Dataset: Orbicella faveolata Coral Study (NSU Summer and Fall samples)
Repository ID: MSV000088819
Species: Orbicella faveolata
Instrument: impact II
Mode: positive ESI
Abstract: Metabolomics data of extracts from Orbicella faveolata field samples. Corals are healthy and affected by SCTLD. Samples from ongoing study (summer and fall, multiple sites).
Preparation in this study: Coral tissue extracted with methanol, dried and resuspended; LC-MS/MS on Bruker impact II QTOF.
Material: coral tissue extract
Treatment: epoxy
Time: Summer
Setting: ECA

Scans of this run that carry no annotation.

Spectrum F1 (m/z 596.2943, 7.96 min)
86.0962:999 110.0711:848 155.0925:828 217.1334:91 249.1234:469 263.1022:114 277.1186:432 302.1614:95 376.1864:42 382.1881:139 394.7078:709 399.2137:707 596.2927:215

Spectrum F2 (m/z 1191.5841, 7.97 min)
110.0714:51 155.0927:106 382.1875:49 399.2139:545 1191.5820:999

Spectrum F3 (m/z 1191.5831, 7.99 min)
155.0927:118 382.1875:49 399.2132:535 1191.5809:999

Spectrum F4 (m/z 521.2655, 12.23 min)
104.1067:153 120.9653:52 184.0728:999 361.2734:90 479.1859:112

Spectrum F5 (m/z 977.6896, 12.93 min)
104.1065:985 184.0728:320 478.3285:30 482.3605:999 496.3399:339 977.6915:797

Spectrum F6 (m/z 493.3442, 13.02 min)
116.1063:739 124.9996:53 184.0728:999 196.0734:120 213.0682:60 493.3441:144

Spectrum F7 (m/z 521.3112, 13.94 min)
104.1063:399 124.9990:39 184.0726:999 341.3043:24

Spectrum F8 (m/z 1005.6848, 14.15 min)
104.1064:307 184.0730:370 506.3605:30 524.3711:999

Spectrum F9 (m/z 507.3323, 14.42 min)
86.0959:114 104.1064:999 124.9990:113 184.0728:369

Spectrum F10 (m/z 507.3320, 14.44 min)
86.0957:106 104.1062:999 124.9988:111 184.0723:370

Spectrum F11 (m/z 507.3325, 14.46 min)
86.0958:118 104.1063:999 124.9993:117 184.0727:370

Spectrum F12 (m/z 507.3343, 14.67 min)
86.0958:107 104.1064:999 124.9992:112 184.0727:369
